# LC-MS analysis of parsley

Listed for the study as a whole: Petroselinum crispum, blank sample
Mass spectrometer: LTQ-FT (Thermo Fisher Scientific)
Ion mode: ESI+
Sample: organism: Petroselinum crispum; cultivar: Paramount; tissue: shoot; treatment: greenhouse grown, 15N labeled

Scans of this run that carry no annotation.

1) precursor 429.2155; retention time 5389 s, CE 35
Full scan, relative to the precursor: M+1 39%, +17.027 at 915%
S, above 30% of base peak: 411.4106; 383.4409; 393.2608; 260.8412. M, 5-30%: 355.2305; 341.0246; 387.4055; 161.0214; 187.0203; 371.2154; 255.0484; 301.1921; 394.0139; 287.3479; 253.0516; 197.0461; 338.7450; 361.7774; 327.2553; 281.2527; 309.2847; 271.0000.

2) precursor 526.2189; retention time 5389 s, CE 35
S, above 30% of base peak: 507.3851; 508.4887. M, 5-30%: 509.3954; 490.1793; 417.2615; 480.1139; 467.2483; 185.9817; 184.9768; 362.8530; 344.1016; 287.1378; 333.1489; 381.4312; 354.4252; 389.0928; 488.6884; 216.9150; 516.7675; 259.0748; 433.4671; 466.3125.

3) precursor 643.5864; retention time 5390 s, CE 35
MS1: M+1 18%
S, above 30% of base peak: 626.3586; 625.1622; 584.0977; 606.9335; 405.3821; 495.2221; 429.1929; 597.2189; 380.9921; 567.2833; 584.9098; 323.3109; 453.2910; 259.2064; 578.6882; 395.3470; 431.1075; 615.5414; 469.1852; 487.2225; 509.1309. M, 5-30%: 438.9327.

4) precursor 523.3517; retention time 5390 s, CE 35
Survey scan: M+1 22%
S, above 30% of base peak: 506.4517. M, 5-30%: 185.0759; 505.6525; 186.0982. W, below 5%: 507.4576.

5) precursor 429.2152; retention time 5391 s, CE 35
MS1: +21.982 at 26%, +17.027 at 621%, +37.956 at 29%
S, above 30% of base peak: 411.4472; 340.9842; 383.2518; 393.2003. M, 5-30%: 384.9856; 355.2381; 297.0740; 386.3111; 410.6559; 263.0797; 398.2395; 412.3904; 345.2538; 181.1119; 326.7331; 197.1047; 282.8725; 308.7141; 311.1472; 394.1763; 367.1990; 329.3294.

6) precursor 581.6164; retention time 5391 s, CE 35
S, above 30% of base peak: 563.4356; 417.0835. M, 5-30%: 535.3856; 523.4365; 435.4049; 521.2938; 401.1461; 493.3525; 309.2934; 507.4015; 527.4954; 479.2751; 349.2156; 411.2783; 237.1120; 337.3939; 357.0792; 281.1823; 447.3691; 395.3020; 398.4178; 399.3909.

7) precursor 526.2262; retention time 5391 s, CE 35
S, above 30% of base peak: 507.4149. M, 5-30%: 508.4151; 184.9585; 358.1105; 509.3077; 186.0956; 339.3354; 407.2132; 493.7592; 165.0055; 351.3085; 379.4556; 263.0490. W, below 5%: 186.9831; 377.4299; 381.2642; 489.1003; 217.1033; 371.0027; 414.4603; 466.4786; 471.0702.

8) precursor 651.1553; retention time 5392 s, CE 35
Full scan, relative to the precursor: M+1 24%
S, above 30% of base peak: 520.1190; 271.0305; 272.1743. M, 5-30%: 519.1097; 633.4503; 434.2729; 634.4063; 404.3101; 475.7468. W, below 5%: 566.2657; 563.1763; 314.1033; 433.3779; 464.1347; 225.1632; 607.0757; 469.7892; 592.6861; 591.4757; 563.9876; 477.6827; 507.7509.

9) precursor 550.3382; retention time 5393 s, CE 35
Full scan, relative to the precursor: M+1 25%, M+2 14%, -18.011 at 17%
S, above 30% of base peak: 532.4401. M, 5-30%: 531.4355; 462.2800; 523.8211; 298.9883; 514.2502; 407.4252; 463.4324; 518.3702; 365.2822; 490.0063; 221.1560; 177.2253; 474.7013; 282.2234; 522.3275; 298.0997; 434.3711; 240.2089; 499.5152; 533.5162; 464.2395.

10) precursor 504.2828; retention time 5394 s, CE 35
S, above 30% of base peak: 397.0399; 486.6720; 468.8333. M, 5-30%: 448.4494; 417.0469; 394.8935; 443.3496; 460.2016; 446.3395; 295.3286; 252.8474; 178.9906; 314.1047; 416.2531; 371.0736; 441.3576. W, below 5%: 267.3099; 184.9551; 325.3551; 326.9651; 470.3524; 293.3299.

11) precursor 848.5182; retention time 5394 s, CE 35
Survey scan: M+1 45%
S, above 30% of base peak: 831.3563. M, 5-30%: 727.1500; 373.2396; 830.6136; 787.0699; 463.1361; 813.2641; 309.3057; 265.1088. W, below 5%: 577.1359; 611.1245; 401.0937; 743.1857; 355.3889; 636.9243; 812.3478; 429.8356; 313.2993; 638.9875; 322.9522; 724.2953; 680.7383.

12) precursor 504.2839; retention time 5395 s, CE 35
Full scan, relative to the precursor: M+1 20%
S, above 30% of base peak: 397.0540; 486.5594; 468.7492. M, 5-30%: 487.3848; 219.1156; 294.2570; 396.4132; 427.0489; 446.4217; 458.6884; 296.3036; 240.9087; 454.6886; 309.3161; 221.1770; 495.4201. W, below 5%: 311.2153; 473.3794; 345.2870; 366.0755; 285.3444; 405.8888.
